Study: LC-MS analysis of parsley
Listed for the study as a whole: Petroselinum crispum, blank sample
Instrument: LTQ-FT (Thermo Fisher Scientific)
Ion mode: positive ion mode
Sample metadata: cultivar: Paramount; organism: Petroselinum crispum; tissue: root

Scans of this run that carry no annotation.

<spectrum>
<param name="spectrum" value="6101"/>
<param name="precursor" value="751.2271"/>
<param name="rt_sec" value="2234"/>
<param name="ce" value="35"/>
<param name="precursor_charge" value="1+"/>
<moz>403.329 412.310 430.160 473.427 484.182 503.404 514.901 522.198 527.319 572.021 574.316 575.097 582.670 585.521 599.977 603.539 621.213 622.080 634.857 659.229 661.529 675.378 677.667 695.783 707.365 715.240 732.752 733.469</moz>
<intensity>20 22 27 28 26 26 30 18 26 23 37 52 23 26 32 40 100 40 59 22 21 20 51 44 33 24 24 31</intensity>
</spectrum>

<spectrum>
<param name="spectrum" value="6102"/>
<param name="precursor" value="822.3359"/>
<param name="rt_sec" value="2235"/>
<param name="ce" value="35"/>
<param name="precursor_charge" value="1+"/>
<moz>245.773 306.136 443.175 468.243 476.120 478.836 484.283 553.224 561.613 574.380 642.383 652.275 664.191 678.689 689.986 692.360 693.219 726.531 732.282 746.573 751.226 773.684 778.504 786.938 794.569 796.567 803.588 804.525</moz>
<intensity>33 22 29 93 23 23 28 27 33 45 41 29 30 23 53 34 34 91 33 56 61 27 22 26 41 81 54 100</intensity>
</spectrum>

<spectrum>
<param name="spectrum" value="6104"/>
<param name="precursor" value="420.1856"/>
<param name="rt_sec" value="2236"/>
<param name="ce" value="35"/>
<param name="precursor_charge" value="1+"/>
<moz>127.032 132.928 144.992 149.942 175.017 205.131 223.042 235.050 240.231 240.849 253.037 258.139 258.825 270.135 270.925 277.137 288.156 294.232 294.941 401.355 402.015 402.761</moz>
<intensity>3 6 2 4 4 4 58 3 3 22 8 10 56 2 26 4 7 10 100 3 2 30</intensity>
</spectrum>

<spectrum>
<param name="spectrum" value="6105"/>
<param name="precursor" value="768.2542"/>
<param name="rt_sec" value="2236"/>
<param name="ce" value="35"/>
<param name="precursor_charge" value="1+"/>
<moz>230.989 249.129 253.149 271.069 340.949 355.000 356.945 373.251 374.974 391.023 392.995 409.019 410.413 411.089 426.758 517.607 537.423 571.293 572.493 588.798 605.789 606.476 634.816 686.976 749.206 750.503</moz>
<intensity>26 10 2 2 4 3 4 7 42 17 69 33 37 100 21 2 2 6 4 22 2 4 5 2 2 11</intensity>
</spectrum>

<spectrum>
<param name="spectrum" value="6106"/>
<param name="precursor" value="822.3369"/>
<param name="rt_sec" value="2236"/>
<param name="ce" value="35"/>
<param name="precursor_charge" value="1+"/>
<moz>498.558 500.424 519.976 541.281 568.849 571.463 589.770 611.658 629.496 634.654 660.268 675.361 706.484 708.124 726.214 727.315 745.453 756.877 765.568 776.361 778.565 786.647 792.650 793.409 802.073 803.682 804.596 810.944</moz>
<intensity>19 28 18 14 32 25 12 34 36 24 13 100 14 20 42 32 39 52 15 67 88 32 13 31 67 66 52 75</intensity>
</spectrum>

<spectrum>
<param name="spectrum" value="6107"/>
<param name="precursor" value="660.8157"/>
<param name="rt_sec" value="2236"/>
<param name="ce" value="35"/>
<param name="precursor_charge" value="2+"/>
<moz>315.219 359.307 458.443 459.435 480.366 509.041 559.268 560.007 564.631 573.552 601.302 602.512 616.419 619.335 652.064 688.428 702.529 703.426 748.412 831.655 832.690 845.546 861.454 862.812 863.480 864.423 959.595 1016.747</moz>
<intensity>3 7 100 12 4 25 7 17 13 21 5 5 6 4 8 7 10 3 3 34 9 5 6 7 57 13 3 4</intensity>
</spectrum>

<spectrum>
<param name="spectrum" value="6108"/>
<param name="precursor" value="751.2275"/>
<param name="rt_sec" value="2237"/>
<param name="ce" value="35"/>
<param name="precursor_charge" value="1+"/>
<moz>387.394 417.388 424.310 457.211 469.164 501.285 531.101 538.683 541.071 543.661 546.226 547.205 550.032 572.033 589.660 604.440 614.050 618.413 622.148 648.713 663.748 688.892 690.128 694.729 732.306 732.971 733.692 741.727</moz>
<intensity>27 38 22 32 40 25 46 33 82 28 31 100 99 68 42 54 26 36 44 31 45 25 30 43 44 100 27 32</intensity>
</spectrum>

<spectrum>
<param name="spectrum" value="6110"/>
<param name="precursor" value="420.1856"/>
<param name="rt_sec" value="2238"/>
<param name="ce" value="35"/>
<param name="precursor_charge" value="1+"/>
<moz>127.024 132.921 145.117 150.070 161.018 175.094 204.996 216.906 223.005 235.071 240.087 240.858 252.950 258.027 258.909 270.807 276.997 288.182 294.343 294.985 402.741</moz>
<intensity>3 7 3 5 2 3 5 2 59 3 7 23 10 11 56 26 5 6 15 100 35</intensity>
</spectrum>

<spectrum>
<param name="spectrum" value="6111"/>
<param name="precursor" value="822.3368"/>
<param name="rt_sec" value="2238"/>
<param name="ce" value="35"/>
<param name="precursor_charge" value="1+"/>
<moz>286.354 332.354 383.361 390.465 434.328 482.999 489.164 510.082 530.068 539.665 540.488 553.516 592.591 594.101 627.222 646.688 667.347 689.399 697.452 707.411 710.018 765.285 766.581 774.552 775.445 786.361 787.282 805.628</moz>
<intensity>11 36 14 13 23 30 14 14 21 14 23 38 16 34 48 29 21 34 39 35 30 100 71 11 18 38 50 54</intensity>
</spectrum>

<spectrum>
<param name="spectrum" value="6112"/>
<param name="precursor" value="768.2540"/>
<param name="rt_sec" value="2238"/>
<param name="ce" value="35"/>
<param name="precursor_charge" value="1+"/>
<moz>230.958 248.992 253.138 322.866 339.060 340.894 355.164 357.127 373.173 375.137 391.065 392.206 392.949 407.851 409.143 410.785 411.811 426.683 588.728 595.253 649.104 693.465 718.568 723.618 749.507 750.730</moz>
<intensity>33 9 3 4 2 3 7 2 10 13 7 6 72 4 21 100 5 12 27 2 5 2 2 5 5 3</intensity>
</spectrum>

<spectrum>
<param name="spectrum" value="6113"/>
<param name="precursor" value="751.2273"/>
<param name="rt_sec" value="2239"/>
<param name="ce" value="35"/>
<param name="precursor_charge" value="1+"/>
<moz>379.439 431.131 453.328 487.270 491.376 518.468 539.726 545.442 546.522 547.131 549.509 583.852 602.402 619.029 621.385 622.326 662.375 667.561 669.487 677.242 694.049 707.577 710.362 711.061 716.572 732.687 733.669 736.513</moz>
<intensity>10 11 16 19 14 23 18 17 12 11 24 34 68 12 88 53 11 14 39 17 13 10 38 14 11 100 14 27</intensity>
</spectrum>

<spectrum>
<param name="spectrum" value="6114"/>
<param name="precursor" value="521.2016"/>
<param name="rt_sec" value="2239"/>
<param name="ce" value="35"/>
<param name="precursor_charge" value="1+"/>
<moz>161.043 163.207 187.115 273.129 290.791 296.827 311.002 313.268 323.204 339.157 341.236 359.301 374.441 379.259 398.420 403.403 434.497 457.520 458.243 465.296 474.804 477.159 485.057 486.073 495.309 502.695 503.388 507.277</moz>
<intensity>65 48 25 55 20 13 66 13 90 20 94 17 11 18 13 19 35 12 16 12 12 19 58 12 11 100 94 17</intensity>
</spectrum>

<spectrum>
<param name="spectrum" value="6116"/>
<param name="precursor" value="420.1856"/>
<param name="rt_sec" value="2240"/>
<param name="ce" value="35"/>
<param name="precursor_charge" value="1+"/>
<moz>126.954 132.843 150.038 174.962 205.092 217.064 223.053 235.108 240.947 252.850 258.151 258.857 270.058 270.911 277.000 287.981 294.326 294.980 401.182 402.435 403.046</moz>
<intensity>3 7 5 4 7 3 56 3 20 12 13 49 3 32 6 8 24 100 4 23 11</intensity>
</spectrum>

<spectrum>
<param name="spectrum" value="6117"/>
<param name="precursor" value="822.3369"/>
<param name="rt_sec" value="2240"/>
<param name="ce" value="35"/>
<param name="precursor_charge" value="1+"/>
<moz>253.213 315.160 434.345 466.243 475.889 484.144 495.462 510.491 547.237 620.504 624.680 635.473 641.756 643.455 660.454 668.237 675.320 681.322 690.522 710.197 718.571 730.483 747.745 786.516 797.545 803.899 804.613 809.120</moz>
<intensity>19 14 22 38 16 9 7 45 7 75 15 24 13 25 49 100 8 6 13 7 27 20 14 35 7 79 61 89</intensity>
</spectrum>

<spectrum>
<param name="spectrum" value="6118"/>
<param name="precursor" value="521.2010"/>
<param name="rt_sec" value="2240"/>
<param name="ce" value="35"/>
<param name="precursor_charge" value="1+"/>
<moz>161.090 163.018 187.131 194.889 203.072 273.046 279.350 291.137 311.122 315.166 323.215 325.383 339.233 341.188 345.341 359.117 365.225 380.221 381.420 383.182 388.376 398.277 400.745 433.041 457.510 485.312 502.606 503.261</moz>
<intensity>38 42 10 7 8 17 11 21 73 13 72 8 10 99 15 69 13 7 13 7 8 7 11 8 12 46 38 100</intensity>
</spectrum>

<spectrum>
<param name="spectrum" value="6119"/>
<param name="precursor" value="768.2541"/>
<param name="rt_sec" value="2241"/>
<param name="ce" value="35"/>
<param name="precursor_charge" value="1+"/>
<moz>231.138 249.076 269.034 340.676 344.396 356.998 373.072 375.034 391.121 393.013 408.137 409.134 410.850 427.021 572.637 587.501 588.583 589.214 749.371 750.413</moz>
<intensity>17 9 2 3 3 8 6 15 9 64 5 14 100 13 6 3 18 9 6 6</intensity>
</spectrum>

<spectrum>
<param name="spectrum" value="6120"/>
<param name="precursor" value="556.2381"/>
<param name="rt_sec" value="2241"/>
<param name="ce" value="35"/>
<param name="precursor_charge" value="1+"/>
<moz>160.987 235.269 272.338 290.215 305.304 310.160 311.266 323.218 331.121 341.112 349.134 359.017 394.138 416.436 425.286 433.090 453.905 478.310 482.281 491.048 503.347 510.379 519.332 520.491 521.117 536.874 537.517 538.504</moz>
<intensity>3 8 2 4 7 2 17 17 3 49 3 10 3 5 5 3 8 3 8 3 8 6 3 29 100 2 15 9</intensity>
</spectrum>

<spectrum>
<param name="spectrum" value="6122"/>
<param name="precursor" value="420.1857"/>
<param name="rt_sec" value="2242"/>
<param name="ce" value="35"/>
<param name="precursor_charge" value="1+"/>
<moz>126.960 133.061 150.116 174.947 205.023 217.008 223.066 235.091 240.220 240.984 252.930 258.311 258.975 270.743 276.989 288.178 294.875 401.328</moz>
<intensity>2 5 3 3 3 2 45 3 10 15 7 11 41 24 5 5 100 2</intensity>
</spectrum>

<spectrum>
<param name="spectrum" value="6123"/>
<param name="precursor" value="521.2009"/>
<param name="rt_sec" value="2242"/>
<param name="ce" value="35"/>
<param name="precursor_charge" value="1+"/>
<moz>160.999 163.185 187.088 273.067 291.128 311.219 313.346 315.188 323.198 339.263 341.297 343.160 358.929 388.985 398.430 434.210 439.844 456.939 467.383 477.413 478.659 485.119 502.660 503.299 504.411 505.470 511.738 512.720</moz>
<intensity>67 46 11 32 19 83 13 38 62 14 73 10 58 11 14 15 12 12 10 10 12 28 39 100 13 9 10 10</intensity>
</spectrum>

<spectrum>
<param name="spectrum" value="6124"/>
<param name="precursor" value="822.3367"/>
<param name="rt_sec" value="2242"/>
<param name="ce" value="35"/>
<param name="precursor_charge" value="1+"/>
<moz>390.218 431.435 483.763 485.369 496.386 528.066 548.278 562.692 620.695 646.746 657.412 659.666 660.385 709.381 712.795 720.758 721.566 726.688 742.436 746.370 753.711 763.735 772.716 777.028 790.784 804.395 805.110 810.708</moz>
<intensity>11 40 25 15 26 15 28 13 47 20 13 35 75 25 17 39 12 79 46 13 29 21 18 57 24 18 45 100</intensity>
</spectrum>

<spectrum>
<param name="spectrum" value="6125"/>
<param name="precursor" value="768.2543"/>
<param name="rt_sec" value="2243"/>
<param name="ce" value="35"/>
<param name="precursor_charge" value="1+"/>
<moz>231.096 249.038 253.130 271.084 338.880 341.084 355.155 357.092 373.191 374.306 375.098 391.152 392.846 408.914 410.138 410.879 426.812 552.924 570.501 588.069 588.895 598.482 606.271 620.353 664.752 740.605 749.306 750.424</moz>
<intensity>21 12 5 3 4 3 3 10 8 4 35 12 75 21 11 100 25 3 3 19 20 3 4 3 3 4 8 4</intensity>
</spectrum>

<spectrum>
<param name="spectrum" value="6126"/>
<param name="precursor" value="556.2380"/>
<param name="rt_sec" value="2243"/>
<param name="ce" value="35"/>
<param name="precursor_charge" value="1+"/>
<moz>161.086 163.154 235.154 236.041 305.303 306.277 311.135 323.199 329.401 341.026 350.197 358.412 359.113 379.373 380.243 488.764 491.524 503.174 510.283 512.348 519.447 520.277 521.009 537.647 538.415</moz>
<intensity>3 3 6 2 12 3 8 17 2 30 2 3 9 3 2 2 2 2 3 2 2 15 100 8 10</intensity>
</spectrum>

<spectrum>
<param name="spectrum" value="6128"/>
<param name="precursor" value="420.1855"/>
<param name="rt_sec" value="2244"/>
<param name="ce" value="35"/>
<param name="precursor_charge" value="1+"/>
<moz>127.010 132.977 150.050 175.112 205.119 223.015 240.773 252.968 257.256 258.232 258.948 270.829 277.050 288.288 295.003 402.702</moz>
<intensity>3 6 6 3 4 56 27 9 3 11 54 29 4 6 100 38</intensity>
</spectrum>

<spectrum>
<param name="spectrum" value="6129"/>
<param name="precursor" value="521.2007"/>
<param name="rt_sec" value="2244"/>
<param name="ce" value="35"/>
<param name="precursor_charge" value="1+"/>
<moz>161.057 163.007 179.088 183.072 187.152 194.985 216.879 229.117 273.139 291.112 297.230 311.154 315.265 323.176 331.275 341.247 345.392 358.411 359.196 381.198 383.279 392.105 430.210 434.227 459.764 485.205 502.199 503.293</moz>
<intensity>54 42 11 11 18 11 23 8 67 11 22 95 28 68 9 63 22 32 59 20 11 9 8 8 10 45 10 100</intensity>
</spectrum>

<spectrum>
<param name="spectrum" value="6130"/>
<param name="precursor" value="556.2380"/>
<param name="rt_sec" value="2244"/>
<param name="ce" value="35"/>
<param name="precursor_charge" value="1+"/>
<moz>161.063 163.125 205.051 234.204 235.038 236.238 305.374 311.207 323.139 325.211 341.163 355.169 359.038 379.244 380.244 392.738 394.034 424.272 482.962 485.436 491.252 503.288 509.521 520.506 521.135 537.382 538.309 544.948</moz>
<intensity>7 5 2 7 5 3 11 16 24 3 38 3 15 3 7 3 3 3 5 3 5 3 3 53 100 19 22 2</intensity>
</spectrum>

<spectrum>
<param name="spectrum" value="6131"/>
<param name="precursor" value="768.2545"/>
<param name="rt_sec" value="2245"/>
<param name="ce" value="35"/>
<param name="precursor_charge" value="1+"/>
<moz>217.270 230.989 241.179 249.043 252.958 271.165 355.094 357.141 373.184 375.156 391.140 392.443 393.068 409.133 410.905 411.728 426.795 433.476 458.315 588.293 588.949 604.058 621.396 724.117 724.963 738.037 749.528 750.478</moz>
<intensity>3 15 4 8 3 4 8 9 6 28 7 10 72 25 100 7 21 3 3 9 16 4 3 7 3 3 5 8</intensity>
</spectrum>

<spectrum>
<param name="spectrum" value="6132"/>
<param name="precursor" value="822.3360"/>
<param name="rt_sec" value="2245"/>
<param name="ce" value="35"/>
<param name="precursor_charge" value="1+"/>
<moz>442.003 473.381 501.958 502.697 535.924 601.695 608.543 641.537 642.323 648.441 659.315 660.288 665.171 727.952 730.436 735.512 747.238 775.211 781.257 794.492 800.143 801.696 802.353 804.240 810.670</moz>
<intensity>22 15 33 11 27 17 20 8 36 12 19 6 25 62 7 19 24 13 14 11 100 15 12 40 34</intensity>
</spectrum>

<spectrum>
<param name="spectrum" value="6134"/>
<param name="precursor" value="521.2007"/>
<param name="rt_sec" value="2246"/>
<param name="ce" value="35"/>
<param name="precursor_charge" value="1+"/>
<moz>161.099 163.047 179.106 187.064 217.090 273.154 279.006 297.193 310.227 311.244 312.980 315.196 323.133 329.391 331.046 339.252 341.020 345.337 359.065 381.221 391.764 418.076 455.341 467.392 473.467 485.240 503.381 508.302</moz>
<intensity>61 35 20 15 14 56 6 22 6 82 9 43 99 14 15 31 75 8 55 20 10 7 7 7 8 37 100 7</intensity>
</spectrum>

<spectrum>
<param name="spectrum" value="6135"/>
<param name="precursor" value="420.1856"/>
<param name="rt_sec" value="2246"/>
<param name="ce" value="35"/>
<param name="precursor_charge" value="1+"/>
<moz>132.906 145.096 150.047 175.017 205.079 223.068 235.092 240.953 251.914 252.927 259.025 271.051 276.997 288.079 294.343 295.003 401.439</moz>
<intensity>5 2 4 3 5 53 3 15 3 9 41 18 4 7 19 100 3</intensity>
</spectrum>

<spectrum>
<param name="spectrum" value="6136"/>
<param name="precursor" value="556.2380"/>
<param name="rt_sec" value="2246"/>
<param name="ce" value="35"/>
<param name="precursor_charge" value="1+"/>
<moz>161.073 175.041 187.126 205.107 234.279 311.186 323.211 325.197 329.124 331.280 341.222 358.890 370.338 379.254 380.272 394.376 482.091 489.467 491.516 502.796 503.449 509.527 518.741 520.189 521.108 537.503 538.333 539.376</moz>
<intensity>4 3 4 4 3 21 14 4 2 2 41 14 4 7 7 3 4 3 3 2 5 4 4 28 100 8 9 3</intensity>
</spectrum>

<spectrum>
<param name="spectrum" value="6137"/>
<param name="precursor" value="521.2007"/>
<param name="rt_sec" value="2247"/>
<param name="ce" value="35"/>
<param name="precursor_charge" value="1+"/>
<moz>161.128 163.012 179.960 180.930 223.027 272.966 274.256 312.237 341.358 342.352 343.131 345.337 346.417 358.976 360.078 376.064 384.268 389.070 433.728 446.202 475.224 477.222 486.076 503.459 504.306 506.616 507.265 513.356</moz>
<intensity>23 31 14 38 19 23 17 17 24 61 67 26 13 14 21 14 14 13 15 14 13 13 46 60 100 30 15 43</intensity>
</spectrum>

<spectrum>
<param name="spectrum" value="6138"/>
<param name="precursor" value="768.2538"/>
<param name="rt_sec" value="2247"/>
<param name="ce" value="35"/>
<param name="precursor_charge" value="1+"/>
<moz>231.101 249.103 276.919 307.183 337.257 340.997 355.248 356.908 373.177 375.056 390.332 391.166 392.943 408.650 409.374 410.968 426.925 430.327 431.264 489.409 588.725 685.796 695.617 736.897 742.057 746.149 749.697 750.667</moz>
<intensity>29 10 7 4 7 8 10 6 5 31 4 23 83 21 13 100 18 3 7 5 23 6 5 5 4 5 13 5</intensity>
</spectrum>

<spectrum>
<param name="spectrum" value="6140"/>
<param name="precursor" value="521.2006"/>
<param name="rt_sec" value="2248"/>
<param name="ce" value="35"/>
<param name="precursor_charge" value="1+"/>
<moz>161.080 162.976 183.223 186.952 195.060 273.172 295.236 297.180 311.283 313.230 315.079 323.165 325.193 331.156 339.327 341.279 345.285 358.780 381.129 387.382 391.221 398.489 434.091 484.451 485.289 502.567 503.245 511.804</moz>
<intensity>42 25 9 8 6 77 6 27 44 5 32 51 7 9 21 62 8 44 37 6 5 5 5 10 51 36 100 12</intensity>
</spectrum>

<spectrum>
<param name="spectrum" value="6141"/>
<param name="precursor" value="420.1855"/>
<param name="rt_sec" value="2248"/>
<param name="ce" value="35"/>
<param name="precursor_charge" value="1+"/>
<moz>127.008 133.010 150.036 175.087 205.059 217.028 223.005 234.892 239.773 240.783 245.130 252.872 258.767 270.776 277.123 288.183 294.339 295.089 359.020 402.669</moz>
<intensity>3 5 5 3 5 3 59 3 3 26 2 12 68 30 5 5 18 100 3 35</intensity>
</spectrum>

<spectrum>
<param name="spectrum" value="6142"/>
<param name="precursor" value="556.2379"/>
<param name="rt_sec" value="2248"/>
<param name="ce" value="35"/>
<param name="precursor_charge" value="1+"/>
<moz>161.072 217.045 234.217 290.025 291.205 304.199 305.360 311.171 323.101 329.349 331.176 341.051 358.902 380.292 391.239 394.233 440.331 441.408 475.248 503.148 508.407 520.413 521.115 537.494 538.372 547.018</moz>
<intensity>7 4 5 3 3 3 8 17 14 2 6 53 20 9 2 4 2 3 2 4 2 32 100 9 16 2</intensity>
</spectrum>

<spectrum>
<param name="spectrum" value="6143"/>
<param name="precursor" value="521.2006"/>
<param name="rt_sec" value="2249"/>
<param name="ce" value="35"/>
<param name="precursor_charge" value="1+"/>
<moz>153.141 163.080 181.119 273.142 274.220 298.098 312.248 315.373 316.199 324.205 330.248 342.156 342.970 359.021 360.032 374.666 382.238 393.216 399.403 434.488 485.316 486.102 491.129 495.093 503.180 504.258 505.226 509.898</moz>
<intensity>13 12 33 27 32 9 27 10 7 7 7 36 71 15 17 9 11 8 15 7 8 29 11 7 39 100 8 11</intensity>
</spectrum>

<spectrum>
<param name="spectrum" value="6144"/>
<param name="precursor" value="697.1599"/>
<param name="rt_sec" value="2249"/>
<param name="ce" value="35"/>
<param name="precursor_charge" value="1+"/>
<moz>287.109 329.143 449.119 517.219 535.102</moz>
<intensity>100 7 59 7 18</intensity>
</spectrum>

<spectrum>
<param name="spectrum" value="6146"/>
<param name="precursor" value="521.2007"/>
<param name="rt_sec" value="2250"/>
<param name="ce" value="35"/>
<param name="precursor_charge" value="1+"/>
<moz>153.062 160.970 163.114 187.159 194.940 217.102 273.046 279.161 297.147 311.170 315.087 323.206 331.094 339.216 341.210 343.132 359.005 381.163 383.223 398.473 431.207 434.268 467.209 474.518 485.223 502.615 503.325 511.987</moz>
<intensity>5 30 14 11 8 7 95 7 15 29 25 54 5 7 27 5 32 18 10 6 5 9 5 5 40 14 100 6</intensity>
</spectrum>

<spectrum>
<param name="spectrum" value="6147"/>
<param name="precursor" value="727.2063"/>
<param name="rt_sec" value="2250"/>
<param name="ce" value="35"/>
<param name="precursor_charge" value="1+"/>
<moz>271.135 433.190 565.253 595.144</moz>
<intensity>54 100 7 84</intensity>
</spectrum>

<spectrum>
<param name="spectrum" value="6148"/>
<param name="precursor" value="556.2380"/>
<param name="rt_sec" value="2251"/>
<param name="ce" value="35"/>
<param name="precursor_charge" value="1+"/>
<moz>234.233 303.045 305.199 311.331 323.259 328.684 331.159 341.223 350.203 358.879 379.299 380.224 425.366 453.261 467.794 485.678 491.021 492.009 494.368 503.289 512.564 519.069 519.858 520.520 521.130 537.472 538.240 547.469</moz>
<intensity>6 3 11 6 34 3 3 62 3 20 6 9 2 3 2 2 3 4 2 8 3 3 11 28 100 11 24 3</intensity>
</spectrum>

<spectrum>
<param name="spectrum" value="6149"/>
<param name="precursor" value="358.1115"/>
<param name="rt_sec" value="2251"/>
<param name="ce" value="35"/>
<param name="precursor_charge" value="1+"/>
<moz>322.122 340.010</moz>
<intensity>23 100</intensity>
</spectrum>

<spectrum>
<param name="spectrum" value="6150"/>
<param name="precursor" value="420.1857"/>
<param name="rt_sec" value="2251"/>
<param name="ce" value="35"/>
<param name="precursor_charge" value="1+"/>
<moz>126.967 132.935 144.866 150.043 205.074 217.103 223.023 235.200 241.131 252.945 256.801 257.898 258.858 270.901 279.125 288.032 295.078 341.106 359.183 376.115 384.689 402.359 403.016 411.098</moz>
<intensity>5 5 2 7 5 3 67 4 10 11 3 11 63 38 2 9 100 5 3 5 3 25 15 6</intensity>
</spectrum>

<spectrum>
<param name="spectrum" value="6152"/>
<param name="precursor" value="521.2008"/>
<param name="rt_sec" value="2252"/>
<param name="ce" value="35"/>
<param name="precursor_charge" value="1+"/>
<moz>153.165 161.123 163.018 175.003 177.068 179.130 187.026 195.047 273.160 279.238 297.179 311.158 315.033 323.301 331.270 339.204 341.146 345.349 359.011 365.112 381.060 383.292 389.125 398.380 466.996 485.035 502.162 503.268</moz>
<intensity>7 25 12 3 4 4 5 3 100 5 12 28 24 34 5 16 21 8 21 5 10 9 4 4 6 36 5 87</intensity>
</spectrum>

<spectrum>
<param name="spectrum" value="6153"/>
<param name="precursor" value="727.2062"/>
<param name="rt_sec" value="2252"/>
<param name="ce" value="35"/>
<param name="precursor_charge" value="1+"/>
<moz>271.124 433.147 565.301 595.153</moz>
<intensity>56 100 6 77</intensity>
</spectrum>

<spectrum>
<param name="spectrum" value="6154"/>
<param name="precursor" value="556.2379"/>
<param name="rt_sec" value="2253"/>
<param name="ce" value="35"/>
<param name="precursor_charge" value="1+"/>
<moz>187.215 235.157 279.190 291.135 305.237 311.139 323.206 329.165 341.127 359.212 379.402 380.272 394.274 434.035 454.891 481.706 482.574 493.493 494.428 498.414 503.080 510.521 519.557 520.421 521.054 537.451 538.215 546.951</moz>
<intensity>3 6 2 4 7 10 16 3 63 7 11 10 3 4 3 3 6 3 3 4 6 7 7 29 100 19 17 8</intensity>
</spectrum>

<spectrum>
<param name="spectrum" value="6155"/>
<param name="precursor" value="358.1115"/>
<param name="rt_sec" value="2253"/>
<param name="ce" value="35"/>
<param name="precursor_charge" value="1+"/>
<moz>322.119 340.042</moz>
<intensity>22 100</intensity>
</spectrum>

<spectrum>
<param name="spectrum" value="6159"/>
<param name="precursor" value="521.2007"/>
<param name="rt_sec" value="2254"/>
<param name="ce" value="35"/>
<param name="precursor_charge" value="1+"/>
<moz>161.009 163.079 175.088 179.045 187.062 195.025 217.007 273.088 279.162 297.120 311.187 313.178 315.238 323.166 325.081 339.189 341.066 358.999 363.126 381.223 383.124 388.235 434.091 448.264 467.298 476.931 485.108 503.253</moz>
<intensity>29 23 3 6 7 7 3 100 4 6 26 3 28 33 4 10 35 17 3 25 4 4 3 3 6 3 21 92</intensity>
</spectrum>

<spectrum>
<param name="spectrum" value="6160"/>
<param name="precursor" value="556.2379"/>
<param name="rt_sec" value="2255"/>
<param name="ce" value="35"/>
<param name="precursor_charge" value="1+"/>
<moz>161.127 179.026 187.140 234.143 235.096 279.213 304.751 311.234 323.271 341.241 359.017 379.377 380.222 436.768 441.181 489.713 491.355 503.375 520.311 521.148 537.295 538.408 546.671</moz>
<intensity>2 3 3 5 7 2 3 10 14 45 19 4 3 3 3 2 2 6 34 100 8 13 3</intensity>
</spectrum>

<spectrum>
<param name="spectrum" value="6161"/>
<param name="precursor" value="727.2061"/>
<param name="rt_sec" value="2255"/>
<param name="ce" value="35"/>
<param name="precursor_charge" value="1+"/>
<moz>271.113 272.103 433.164 434.267 565.275 595.207 596.206</moz>
<intensity>49 3 100 5 6 83 7</intensity>
</spectrum>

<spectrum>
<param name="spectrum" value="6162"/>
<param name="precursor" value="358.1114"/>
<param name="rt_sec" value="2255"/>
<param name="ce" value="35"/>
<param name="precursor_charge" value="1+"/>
<moz>322.098 339.996</moz>
<intensity>22 100</intensity>
</spectrum>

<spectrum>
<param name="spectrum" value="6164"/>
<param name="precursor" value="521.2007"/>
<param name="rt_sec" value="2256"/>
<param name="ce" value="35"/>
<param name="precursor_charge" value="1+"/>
<moz>153.017 160.980 163.137 187.240 216.877 273.052 279.209 291.276 297.058 311.269 315.133 323.147 325.170 339.270 341.220 345.261 359.033 381.169 383.178 434.176 437.435 441.138 467.251 472.676 485.117 491.354 503.153 512.213</moz>
<intensity>4 36 24 6 8 100 5 7 12 39 21 44 5 11 30 6 35 20 8 5 4 6 5 4 36 3 95 6</intensity>
</spectrum>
